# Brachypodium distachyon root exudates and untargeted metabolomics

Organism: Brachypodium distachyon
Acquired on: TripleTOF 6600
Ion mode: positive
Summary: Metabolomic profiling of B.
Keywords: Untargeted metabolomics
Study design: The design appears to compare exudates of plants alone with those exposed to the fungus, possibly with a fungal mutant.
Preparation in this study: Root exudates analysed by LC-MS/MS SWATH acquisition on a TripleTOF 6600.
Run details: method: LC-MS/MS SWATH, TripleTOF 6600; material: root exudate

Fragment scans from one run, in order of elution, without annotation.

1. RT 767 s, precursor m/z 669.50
196.0618 (100), 234.0155 (41), 413.0852 (31), 218.0383 (23), 429.0631 (18), 120.0796 (18), 391.1145 (14), 116.0695 (13), 327.1163 (10), 445.0312 (9)

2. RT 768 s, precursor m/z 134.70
58.9879 (100), 62.9895 (94), 82.9912 (63), 74.9775 (50), 50.9724 (39), 81.9894 (34), 72.9367 (27), 75.9798 (14), 78.0115 (14), 102.9700 (14)

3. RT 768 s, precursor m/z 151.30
72.9367 (100), 57.9343 (38), 102.9286 (22), 55.9341 (20), 59.9299 (15), 87.9047 (13), 62.9898 (11), 117.9163 (10), 61.0106 (10), 71.9286 (10)

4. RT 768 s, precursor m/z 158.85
79.0205 (100), 63.9975 (62), 61.0101 (18), 119.9156 (11), 57.9338 (8), 62.9896 (7), 58.0646 (7), 120.9233 (6), 56.9647 (5), 62.0182 (5)

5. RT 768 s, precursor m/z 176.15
101.0020 (100), 134.9529 (41), 79.0198 (20), 72.9350 (13), 101.9217 (12), 102.9274 (10), 101.9951 (10), 55.9336 (10), 56.9412 (9), 132.9379 (9)

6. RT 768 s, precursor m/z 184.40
174.0052 (100), 130.9503 (22), 118.0648 (20), 79.0210 (16), 102.9673 (15), 119.0000 (14), 108.0281 (14), 91.0522 (14), 175.0054 (10), 143.0703 (9)

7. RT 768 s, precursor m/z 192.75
100.0746 (100), 114.0897 (36), 70.0643 (25), 189.9813 (14), 152.0367 (14), 56.0499 (13), 118.0637 (10), 118.9221 (9), 108.0101 (8), 176.0046 (8)

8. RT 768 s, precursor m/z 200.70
197.0642 (100), 100.0744 (98), 135.9465 (71), 198.0587 (69), 101.0762 (58), 120.9240 (54), 57.9343 (48), 146.0568 (39), 137.9408 (30), 119.9158 (29)

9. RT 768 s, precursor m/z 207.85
118.0633 (100), 146.0576 (82), 115.0530 (31), 79.0202 (27), 117.0553 (27), 144.0769 (27), 188.0656 (21), 143.0708 (21), 142.0654 (19), 174.0058 (19)

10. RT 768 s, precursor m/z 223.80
103.0050 (100), 146.9930 (62), 142.9888 (22), 104.0055 (15), 105.0015 (13), 196.0609 (13), 130.9582 (11), 148.9904 (10), 127.9674 (10), 147.9953 (10)

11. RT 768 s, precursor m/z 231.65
81.0327 (100), 152.9420 (36), 74.9310 (28), 72.0809 (15), 53.0384 (15), 116.0697 (14), 70.0641 (13), 132.9387 (11), 150.9509 (11), 86.0943 (10)

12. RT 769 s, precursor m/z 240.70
163.9839 (100), 148.9608 (77), 196.0606 (45), 218.0297 (35), 165.9807 (16), 164.9845 (13), 84.9586 (13), 150.9576 (13), 149.9617 (11), 174.0069 (11)

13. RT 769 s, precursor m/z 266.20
120.0794 (100), 196.0623 (19), 117.0195 (11), 103.0528 (11), 180.9800 (10), 133.9459 (10), 134.9393 (10), 187.0245 (10), 101.9479 (8), 121.0822 (8)

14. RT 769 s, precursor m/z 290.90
136.0740 (100), 120.0790 (32), 218.0341 (25), 196.0610 (18), 91.0535 (16), 119.0471 (15), 128.0680 (14), 156.1361 (13), 166.0842 (11), 86.0954 (10)

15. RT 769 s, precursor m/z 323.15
116.0691 (100), 187.1410 (82), 173.1255 (71), 196.0612 (61), 86.0956 (33), 70.0642 (26), 163.9837 (23), 234.0074 (21), 218.0308 (21), 179.9611 (20)

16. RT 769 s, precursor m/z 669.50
196.0615 (100), 234.0147 (42), 413.0848 (29), 218.0386 (23), 429.0627 (18), 136.0735 (15), 295.1595 (15), 391.1144 (15), 116.0692 (15), 120.0792 (12)

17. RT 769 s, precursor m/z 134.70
58.9879 (100), 62.9894 (89), 82.9905 (52), 50.9722 (36), 74.9752 (33), 81.9892 (24), 72.9364 (23), 75.9793 (12), 86.9554 (12), 73.9739 (11)

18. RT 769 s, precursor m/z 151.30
72.9366 (100), 57.9340 (36), 102.9289 (26), 55.9330 (17), 87.9058 (17), 59.9291 (16), 61.0103 (13), 62.9893 (11), 117.9151 (11), 74.9342 (11)

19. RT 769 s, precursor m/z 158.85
79.0205 (100), 63.9972 (56), 61.0099 (13), 119.9158 (9), 58.0642 (6), 62.9881 (6), 57.9344 (5), 56.9645 (5), 62.0164 (5), 120.9218 (4)

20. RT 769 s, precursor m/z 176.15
101.0024 (100), 134.9523 (39), 79.0202 (24), 101.9212 (15), 102.9301 (12), 55.9338 (11), 132.9393 (10), 130.0607 (10), 101.9986 (9), 72.9353 (9)

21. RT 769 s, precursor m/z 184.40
174.0049 (100), 119.0014 (19), 130.9485 (18), 118.0648 (16), 79.0203 (15), 102.9688 (13), 108.0268 (11), 175.0081 (11), 103.9390 (9), 115.0519 (9)

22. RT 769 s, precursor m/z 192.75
100.0749 (100), 114.0905 (31), 70.0647 (26), 189.9819 (16), 152.0356 (13), 56.0495 (11), 118.0634 (9), 118.9232 (8), 176.0013 (7), 175.0051 (7)

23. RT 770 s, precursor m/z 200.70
100.0748 (100), 197.0648 (98), 135.9465 (80), 198.0581 (68), 101.0775 (55), 120.9218 (46), 57.9344 (40), 70.0649 (38), 119.9162 (32), 79.0207 (30)

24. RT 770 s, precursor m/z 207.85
146.0582 (100), 118.0631 (96), 115.0525 (31), 79.0204 (28), 144.0771 (28), 143.0711 (23), 188.0674 (21), 125.9828 (19), 117.0546 (15), 132.0786 (15)

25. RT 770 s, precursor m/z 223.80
103.0044 (100), 146.9939 (59), 142.9904 (25), 196.0577 (15), 128.9457 (15), 105.0013 (14), 120.0791 (13), 104.0052 (13), 127.9653 (12), 130.9571 (12)

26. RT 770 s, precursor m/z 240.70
163.9842 (100), 148.9609 (72), 196.0613 (40), 218.0292 (27), 165.9812 (16), 164.9858 (14), 150.9582 (13), 84.9587 (11), 149.9616 (10), 168.9155 (10)

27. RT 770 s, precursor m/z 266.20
120.0792 (100), 196.0610 (44), 117.0205 (30), 180.9804 (28), 134.9397 (24), 101.9493 (23), 133.9463 (22), 187.0248 (20), 118.9227 (17), 179.9618 (12)

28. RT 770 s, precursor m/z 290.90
136.0749 (100), 119.0477 (14), 91.0541 (14), 120.0788 (8), 137.0771 (7), 218.0346 (6), 86.0958 (5), 196.0616 (4), 156.1360 (3), 128.0687 (3)

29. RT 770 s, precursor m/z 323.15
116.0696 (100), 187.1414 (95), 173.1259 (65), 196.0612 (45), 86.0957 (31), 70.0648 (26), 163.9842 (24), 218.0305 (20), 179.9610 (19), 152.9423 (19)

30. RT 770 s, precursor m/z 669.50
196.0620 (100), 295.1610 (50), 136.0742 (47), 234.0155 (42), 413.0861 (30), 218.0393 (25), 429.0629 (18), 116.0695 (17), 391.1152 (14), 490.2137 (12)

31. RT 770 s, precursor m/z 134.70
58.9878 (100), 62.9893 (90), 82.9906 (62), 74.9767 (42), 50.9722 (32), 81.9893 (25), 72.9366 (24), 102.9685 (14), 84.9590 (13), 85.9620 (13)

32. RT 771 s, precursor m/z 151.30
72.9369 (100), 57.9339 (32), 102.9268 (24), 87.9058 (20), 55.9343 (18), 59.9296 (17), 62.9889 (13), 61.0101 (11), 74.9333 (11), 117.9144 (10)

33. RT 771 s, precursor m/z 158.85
79.0204 (100), 63.9974 (56), 61.0100 (14), 119.9174 (8), 57.9338 (7), 58.0649 (6), 120.9226 (6), 62.9903 (6), 62.0171 (6), 81.0162 (5)

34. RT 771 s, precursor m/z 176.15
101.0022 (100), 134.9536 (51), 79.0202 (24), 72.9368 (12), 130.0624 (8), 55.9334 (8), 101.9195 (8), 56.9412 (8), 57.9336 (7), 101.9951 (7)

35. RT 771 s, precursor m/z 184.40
174.0054 (100), 130.9492 (21), 79.0202 (17), 108.0285 (16), 118.0631 (15), 175.0044 (14), 119.0007 (14), 102.9670 (13), 102.9151 (9), 91.0520 (9)

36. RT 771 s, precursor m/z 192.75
100.0753 (100), 114.0894 (31), 70.0646 (27), 189.9815 (20), 152.0354 (15), 56.0495 (12), 118.0643 (10), 118.9238 (8), 176.0022 (7), 108.0101 (6)

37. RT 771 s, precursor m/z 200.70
197.0645 (100), 135.9468 (93), 198.0605 (88), 100.0746 (84), 101.0772 (68), 120.9208 (56), 57.9344 (54), 119.9162 (40), 137.9421 (35), 163.9500 (33)

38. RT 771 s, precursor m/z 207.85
118.0640 (100), 146.0573 (95), 79.0205 (31), 143.0698 (30), 144.0792 (28), 115.0520 (26), 117.0548 (19), 142.0656 (17), 188.0682 (17), 125.9840 (16)

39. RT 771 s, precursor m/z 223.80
103.0049 (100), 146.9932 (64), 142.9889 (23), 105.0011 (14), 104.0059 (11), 127.9677 (11), 120.0796 (10), 148.9904 (10), 147.9953 (10), 130.9586 (9)

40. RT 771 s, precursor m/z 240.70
163.9845 (100), 148.9607 (73), 196.0612 (28), 218.0313 (24), 165.9815 (20), 164.9850 (15), 85.9716 (13), 150.9567 (13), 149.9616 (12), 84.9594 (10)

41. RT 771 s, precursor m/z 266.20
120.0792 (100), 196.0614 (98), 117.0200 (68), 187.0255 (63), 134.9389 (60), 101.9485 (58), 133.9460 (53), 180.9805 (50), 118.9231 (48), 179.9612 (43)

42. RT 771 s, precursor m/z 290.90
136.0777 (100), 91.0544 (16), 119.0481 (16), 137.0774 (7), 86.0962 (5), 120.0778 (3), 218.0341 (3), 121.0640 (2), 196.0614 (2), 132.0998 (2)

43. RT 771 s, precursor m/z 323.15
116.0698 (100), 187.1421 (97), 173.1259 (56), 196.0614 (35), 86.0959 (29), 70.0648 (24), 163.9834 (23), 179.9614 (22), 152.9430 (21), 218.0311 (18)

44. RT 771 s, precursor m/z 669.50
196.0616 (100), 295.1611 (98), 136.0742 (94), 234.0148 (44), 413.0851 (29), 218.0384 (26), 490.2134 (20), 429.0634 (18), 585.3636 (18), 116.0696 (18)

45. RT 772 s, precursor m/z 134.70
58.9876 (100), 62.9895 (92), 82.9906 (63), 74.9778 (43), 50.9720 (35), 81.9899 (28), 72.9366 (19), 75.9794 (16), 85.9624 (13), 78.0125 (12)

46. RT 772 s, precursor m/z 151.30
72.9363 (100), 57.9338 (33), 102.9283 (21), 55.9340 (18), 59.9294 (17), 87.9057 (15), 62.9892 (14), 61.0101 (13), 117.9132 (11), 74.9344 (9)

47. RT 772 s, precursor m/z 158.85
79.0207 (100), 63.9973 (54), 61.0095 (14), 119.9159 (7), 62.9887 (7), 58.0643 (7), 57.9339 (5), 120.9239 (5), 135.9473 (4), 62.0168 (4)

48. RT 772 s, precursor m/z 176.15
101.0022 (100), 134.9531 (39), 79.0203 (27), 72.9361 (12), 56.9414 (11), 101.9201 (11), 102.9264 (9), 55.9330 (8), 57.9357 (7), 61.0114 (7)

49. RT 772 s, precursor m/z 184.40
174.0053 (100), 130.9502 (22), 79.0193 (19), 102.9685 (16), 118.9997 (14), 108.0280 (12), 118.0624 (12), 175.0049 (10), 91.0542 (10), 84.9589 (10)

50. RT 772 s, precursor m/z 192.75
100.0748 (100), 114.0895 (31), 70.0645 (24), 189.9819 (17), 152.0363 (13), 56.0495 (13), 118.9231 (11), 118.0628 (9), 176.0011 (8), 72.9357 (8)

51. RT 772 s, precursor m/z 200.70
197.0643 (100), 100.0741 (95), 135.9468 (81), 101.0775 (67), 198.0596 (59), 57.9339 (58), 120.9244 (54), 119.9144 (40), 118.0630 (36), 137.9409 (32)

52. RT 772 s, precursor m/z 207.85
118.0635 (100), 146.0579 (83), 144.0780 (29), 79.0208 (29), 115.0520 (27), 143.0703 (26), 164.1406 (20), 132.0784 (19), 117.0556 (18), 188.0664 (18)

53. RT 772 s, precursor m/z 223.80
103.0051 (100), 146.9941 (59), 142.9899 (25), 127.9681 (13), 105.0027 (12), 196.0608 (11), 104.0052 (11), 130.9590 (11), 148.9915 (9), 79.0205 (9)

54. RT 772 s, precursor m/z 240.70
163.9847 (100), 148.9609 (77), 196.0603 (29), 218.0305 (20), 164.9852 (20), 165.9802 (19), 150.9572 (12), 149.9610 (12), 85.9708 (10), 84.9584 (7)

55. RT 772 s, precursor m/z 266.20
177.0525 (100), 145.0268 (76), 117.0250 (68), 196.0618 (62), 101.9482 (53), 120.0796 (39), 133.9468 (39), 134.9402 (38), 118.9230 (35), 180.9811 (33)

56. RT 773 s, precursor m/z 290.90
136.0778 (100), 91.0545 (18), 119.0482 (16), 137.0777 (7), 86.0961 (6), 120.0779 (3), 218.0346 (2), 202.1053 (2), 121.0636 (2), 132.1000 (2)

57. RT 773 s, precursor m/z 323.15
187.1420 (100), 116.0694 (91), 173.1259 (62), 196.0608 (30), 163.9842 (29), 86.0958 (28), 70.0649 (24), 152.9431 (22), 179.9610 (22), 218.0300 (18)

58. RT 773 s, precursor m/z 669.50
295.1616 (100), 136.0742 (97), 196.0620 (79), 585.3651 (49), 234.0154 (38), 413.0860 (26), 218.0390 (22), 490.2139 (18), 229.1164 (16), 410.1854 (16)

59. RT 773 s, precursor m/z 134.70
58.9878 (100), 62.9897 (93), 82.9910 (60), 74.9774 (37), 50.9723 (36), 81.9894 (25), 72.9367 (23), 101.9963 (11), 91.0527 (11), 84.9582 (11)

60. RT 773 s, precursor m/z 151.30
72.9364 (100), 57.9346 (37), 102.9293 (28), 59.9295 (17), 87.9053 (17), 55.9334 (16), 62.9892 (13), 61.0100 (11), 74.9349 (10), 132.9378 (10)

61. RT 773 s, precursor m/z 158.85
79.0207 (100), 63.9973 (59), 61.0101 (14), 119.9174 (10), 57.9339 (7), 58.0642 (7), 120.9233 (6), 62.9898 (6), 62.0171 (6), 135.9458 (5)

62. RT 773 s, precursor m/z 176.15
101.0025 (100), 134.9525 (39), 79.0200 (22), 72.9349 (14), 101.9206 (13), 55.9327 (11), 130.0631 (10), 102.9275 (10), 56.9410 (10), 57.9335 (9)

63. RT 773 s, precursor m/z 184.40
174.0041 (100), 130.9508 (26), 118.9993 (19), 79.0194 (18), 102.9666 (14), 118.0625 (13), 108.0294 (13), 175.0048 (11), 91.0527 (10), 84.9585 (9)

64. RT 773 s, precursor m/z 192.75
100.0747 (100), 114.0894 (28), 70.0646 (27), 189.9820 (19), 56.0493 (12), 152.0346 (12), 118.9224 (11), 174.0055 (9), 72.9366 (9), 175.0078 (9)

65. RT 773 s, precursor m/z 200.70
197.0610 (100), 135.9457 (97), 100.0742 (97), 198.0563 (65), 119.9187 (55), 101.0766 (53), 57.9340 (52), 120.9231 (43), 137.9409 (41), 163.9529 (33)

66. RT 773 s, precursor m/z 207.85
146.0585 (100), 118.0629 (100), 115.0524 (39), 79.0205 (38), 144.0780 (31), 143.0710 (25), 164.1405 (24), 142.0636 (21), 117.0555 (19), 125.9825 (19)

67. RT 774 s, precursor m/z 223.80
103.0054 (100), 146.9948 (57), 142.9898 (22), 104.0047 (15), 105.0007 (12), 127.9666 (11), 196.0619 (10), 120.0783 (9), 130.9583 (8), 148.9914 (8)

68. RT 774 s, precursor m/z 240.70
163.9839 (100), 148.9606 (75), 196.0610 (28), 218.0312 (27), 165.9803 (16), 164.9853 (14), 150.9577 (13), 85.9715 (12), 149.9608 (11), 84.9582 (9)

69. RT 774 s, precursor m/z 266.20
177.0528 (100), 145.0268 (69), 117.0309 (41), 196.0616 (16), 101.9490 (14), 178.0567 (12), 187.0253 (11), 134.9396 (11), 133.9470 (11), 149.0582 (11)

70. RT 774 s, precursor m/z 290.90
136.0772 (100), 91.0543 (17), 119.0482 (17), 137.0772 (7), 86.0960 (6), 202.1047 (4), 120.0779 (3), 102.0905 (3), 218.0335 (2), 121.0633 (2)

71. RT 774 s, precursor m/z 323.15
116.0692 (100), 187.1413 (99), 173.1263 (58), 86.0956 (32), 196.0611 (32), 70.0644 (27), 163.9837 (25), 179.9610 (21), 152.9417 (21), 218.0304 (19)

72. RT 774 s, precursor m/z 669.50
136.0741 (100), 295.1607 (95), 196.0615 (89), 585.3647 (83), 234.0147 (39), 409.1656 (30), 166.0838 (29), 413.0847 (27), 120.0793 (25), 218.0388 (24)

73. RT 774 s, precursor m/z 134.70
58.9878 (100), 62.9894 (98), 82.9916 (54), 74.9769 (46), 50.9718 (34), 72.9362 (24), 81.9892 (23), 101.9961 (14), 75.9800 (13), 84.9583 (12)

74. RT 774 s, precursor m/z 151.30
72.9362 (100), 57.9342 (32), 102.9283 (23), 87.9058 (21), 59.9294 (20), 55.9334 (17), 62.9889 (13), 74.9336 (11), 61.0105 (11), 117.9153 (9)

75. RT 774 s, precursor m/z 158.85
79.0205 (100), 63.9972 (56), 61.0096 (14), 119.9164 (8), 57.9344 (7), 58.0652 (7), 62.9893 (5), 120.9219 (5), 62.0198 (5), 56.9645 (4)

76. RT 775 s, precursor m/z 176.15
101.0022 (100), 134.9534 (54), 79.0199 (38), 117.0306 (31), 89.0389 (23), 102.9272 (15), 55.9334 (15), 56.9418 (14), 72.9353 (12), 130.0650 (12)

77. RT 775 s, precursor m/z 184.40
174.0040 (100), 130.9494 (18), 79.0205 (16), 118.9991 (14), 118.0653 (12), 175.0074 (12), 102.9676 (11), 108.0279 (11), 179.0013 (8), 56.0494 (7)

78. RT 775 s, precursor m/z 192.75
100.0746 (100), 114.0894 (28), 70.0642 (23), 189.9815 (19), 152.0347 (12), 56.0493 (11), 118.9229 (10), 176.0022 (10), 118.0621 (8), 79.0203 (7)

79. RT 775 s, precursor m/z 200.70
135.9473 (100), 100.0734 (97), 198.0593 (88), 101.0771 (85), 197.0649 (82), 57.9338 (67), 119.9154 (55), 120.9230 (55), 137.9417 (43), 72.9369 (32)

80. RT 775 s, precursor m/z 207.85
118.0636 (100), 146.0576 (83), 79.0205 (38), 144.0778 (33), 164.1407 (28), 143.0690 (27), 115.0528 (24), 188.0644 (15), 125.9824 (15), 132.0781 (14)

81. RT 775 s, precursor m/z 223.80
103.0047 (100), 146.9938 (63), 142.9886 (20), 105.0013 (15), 120.0785 (14), 104.0049 (13), 127.9673 (12), 79.0210 (11), 148.9902 (11), 128.9434 (10)

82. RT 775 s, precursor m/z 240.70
163.9841 (100), 148.9613 (80), 86.0956 (36), 196.0599 (29), 218.0309 (24), 165.9822 (16), 150.9570 (15), 164.9842 (15), 85.9718 (12), 149.9606 (12)

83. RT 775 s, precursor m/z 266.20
177.0528 (100), 145.0270 (74), 117.0317 (38), 149.0580 (11), 178.0557 (11), 196.0615 (9), 101.9485 (7), 146.0290 (7), 187.0246 (7), 133.9458 (6)

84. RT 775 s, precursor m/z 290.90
136.0760 (100), 119.0483 (14), 91.0543 (14), 86.0960 (7), 137.0774 (6), 202.1052 (4), 120.0782 (3), 116.0692 (3), 218.0343 (3), 102.0905 (3)

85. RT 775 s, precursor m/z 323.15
187.1417 (100), 116.0697 (98), 173.1258 (56), 86.0958 (36), 196.0610 (28), 70.0646 (28), 152.9429 (24), 163.9842 (24), 179.9614 (22), 120.0793 (19)

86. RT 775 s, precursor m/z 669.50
196.0619 (100), 136.0740 (77), 585.3658 (75), 409.1666 (75), 295.1614 (73), 166.0840 (55), 328.1248 (50), 120.0795 (45), 234.0149 (44), 391.1459 (39)

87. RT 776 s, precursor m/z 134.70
58.9877 (100), 62.9897 (93), 82.9905 (64), 74.9772 (44), 50.9723 (39), 81.9896 (28), 72.9369 (24), 75.9798 (17), 84.9579 (15), 102.9686 (13)

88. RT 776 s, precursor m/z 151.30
72.9366 (100), 57.9346 (38), 102.9273 (23), 59.9301 (21), 87.9054 (18), 62.9887 (13), 55.9337 (13), 74.9339 (12), 117.9154 (11), 135.0270 (9)

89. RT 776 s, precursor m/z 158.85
79.0205 (100), 63.9972 (52), 61.0099 (15), 119.9167 (8), 62.9891 (7), 57.9338 (7), 62.0173 (7), 120.9246 (7), 58.0640 (6), 81.0151 (5)

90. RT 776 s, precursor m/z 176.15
101.0023 (100), 134.9530 (67), 89.0372 (40), 79.0197 (36), 117.0318 (35), 56.9408 (14), 72.9359 (14), 55.9336 (13), 101.9221 (12), 130.0653 (12)

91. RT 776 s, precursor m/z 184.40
174.0049 (100), 130.9506 (25), 102.9680 (18), 119.0006 (16), 118.0632 (14), 79.0198 (14), 108.0265 (13), 175.0052 (13), 84.9585 (9), 56.0492 (8)

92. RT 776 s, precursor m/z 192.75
100.0746 (100), 114.0902 (32), 70.0646 (22), 189.9818 (19), 152.0344 (13), 118.9224 (12), 56.0494 (11), 72.9359 (8), 119.9172 (8), 118.0631 (8)

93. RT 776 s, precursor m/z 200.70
135.9466 (100), 100.0741 (83), 197.0648 (79), 57.9341 (62), 198.0558 (56), 101.0771 (49), 120.9229 (47), 119.9155 (33), 137.9395 (30), 122.9178 (27)

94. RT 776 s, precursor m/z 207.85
118.0632 (100), 146.0579 (100), 79.0203 (50), 164.1413 (36), 115.0525 (32), 144.0799 (27), 117.0551 (26), 143.0695 (25), 125.9833 (23), 188.0691 (18)

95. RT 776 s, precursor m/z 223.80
103.0048 (100), 146.9947 (69), 142.9879 (17), 104.0052 (15), 105.0016 (15), 196.0616 (10), 120.0771 (10), 127.9675 (9), 130.9601 (9), 147.9941 (9)

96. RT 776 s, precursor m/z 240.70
86.0960 (100), 163.9846 (54), 148.9608 (44), 69.0699 (19), 218.0302 (17), 196.0612 (14), 165.9811 (11), 164.9853 (8), 85.9710 (7), 150.9577 (7)

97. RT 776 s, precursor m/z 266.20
177.0522 (100), 145.0269 (69), 117.0317 (33), 178.0557 (10), 149.0576 (10), 146.0298 (6), 196.0614 (6), 89.0380 (5), 101.9487 (5), 134.9391 (5)

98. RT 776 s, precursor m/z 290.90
136.0746 (100), 116.0697 (15), 91.0537 (14), 86.0959 (14), 119.0481 (14), 157.1320 (9), 120.0786 (7), 137.0769 (6), 218.0340 (6), 70.0647 (5)

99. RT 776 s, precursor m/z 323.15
116.0698 (100), 187.1418 (91), 173.1254 (54), 86.0957 (49), 196.0612 (29), 70.0646 (29), 120.0790 (24), 163.9838 (23), 179.9614 (23), 152.9427 (21)

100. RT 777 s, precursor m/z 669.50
409.1656 (100), 196.0615 (77), 328.1246 (67), 166.0837 (63), 120.0794 (50), 391.1485 (43), 136.0733 (36), 234.0143 (32), 226.0794 (32), 295.1602 (30)

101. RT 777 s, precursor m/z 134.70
58.9876 (100), 62.9896 (90), 82.9914 (60), 74.9772 (43), 50.9722 (39), 81.9895 (27), 72.9371 (26), 75.9795 (18), 86.9584 (14), 84.9571 (12)

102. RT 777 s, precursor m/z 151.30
72.9367 (100), 57.9342 (30), 102.9272 (23), 87.9055 (21), 55.9336 (19), 59.9297 (17), 62.9897 (14), 61.0105 (12), 116.9104 (11), 117.9169 (9)

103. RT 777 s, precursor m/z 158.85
79.0207 (100), 63.9974 (63), 61.0100 (13), 119.9176 (10), 57.9339 (7), 58.0652 (6), 62.9895 (6), 120.9231 (5), 62.0180 (5), 56.9647 (4)

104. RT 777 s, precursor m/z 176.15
101.0017 (100), 134.9546 (57), 89.0366 (43), 117.0316 (32), 79.0204 (25), 130.0612 (15), 72.9356 (15), 56.9410 (14), 101.9215 (14), 145.0252 (12)

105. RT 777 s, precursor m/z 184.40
174.0041 (100), 130.9500 (16), 119.0022 (15), 79.0200 (14), 102.9678 (9), 118.0631 (9), 108.0278 (9), 175.0058 (8), 91.0527 (7), 70.0637 (7)

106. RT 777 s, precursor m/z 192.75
100.0742 (100), 114.0892 (29), 70.0649 (25), 189.9809 (18), 152.0341 (14), 56.0492 (11), 176.0018 (10), 118.9220 (10), 72.9365 (10), 119.9170 (9)

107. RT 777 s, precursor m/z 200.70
135.9458 (100), 197.0647 (91), 100.0736 (81), 198.0583 (77), 101.0768 (59), 57.9342 (55), 120.9225 (47), 119.9154 (43), 137.9418 (37), 163.9530 (31)

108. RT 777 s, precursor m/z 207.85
118.0637 (100), 146.0576 (90), 79.0207 (45), 164.1424 (38), 115.0512 (30), 144.0771 (28), 117.0554 (23), 143.0725 (23), 125.9831 (22), 91.0532 (17)

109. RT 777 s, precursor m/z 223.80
103.0047 (100), 146.9939 (54), 105.0021 (18), 142.9898 (17), 104.0066 (13), 120.0793 (11), 128.9453 (9), 127.9663 (9), 87.9801 (9), 79.0203 (8)

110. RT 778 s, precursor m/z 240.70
86.0961 (100), 163.9842 (19), 69.0697 (17), 148.9608 (15), 196.0625 (6), 218.0296 (4), 150.9589 (3), 164.9845 (3), 165.9816 (3), 87.0991 (3)

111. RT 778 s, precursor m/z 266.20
177.0526 (100), 145.0273 (73), 117.0317 (35), 178.0561 (11), 149.0582 (10), 196.0612 (7), 146.0288 (7), 101.9486 (6), 89.0386 (6), 187.0244 (6)

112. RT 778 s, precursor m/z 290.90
136.0742 (100), 116.0696 (61), 86.0960 (43), 157.1319 (35), 70.0647 (20), 120.0791 (18), 91.0537 (15), 119.0477 (15), 218.0337 (14), 196.0616 (10)

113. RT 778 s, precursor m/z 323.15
116.0696 (100), 187.1414 (97), 86.0959 (81), 173.1261 (56), 196.0621 (35), 163.9844 (31), 70.0649 (29), 120.0789 (25), 152.9434 (25), 179.9610 (22)

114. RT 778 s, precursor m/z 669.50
409.1656 (100), 328.1251 (65), 196.0619 (64), 166.0838 (60), 120.0795 (45), 391.1498 (43), 226.0799 (32), 234.0149 (28), 410.1709 (22), 84.0442 (22)

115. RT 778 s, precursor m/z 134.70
58.9880 (100), 62.9895 (90), 82.9918 (58), 74.9778 (50), 50.9725 (39), 81.9897 (27), 72.9371 (22), 86.9565 (15), 75.9801 (13), 101.9951 (12)

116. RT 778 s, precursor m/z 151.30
72.9360 (100), 57.9343 (35), 102.9288 (26), 59.9300 (22), 87.9047 (19), 55.9333 (18), 62.9895 (14), 117.9140 (12), 61.0099 (11), 135.0271 (11)

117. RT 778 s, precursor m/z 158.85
79.0209 (100), 63.9976 (59), 61.0099 (13), 119.9157 (9), 57.9337 (7), 62.9899 (6), 58.0644 (6), 62.0172 (5), 81.0159 (4), 120.9236 (4)

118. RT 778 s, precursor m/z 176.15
101.0023 (100), 134.9538 (41), 117.0322 (33), 89.0375 (28), 79.0210 (22), 101.9206 (15), 55.9332 (14), 102.9287 (10), 72.9362 (10), 56.9415 (10)
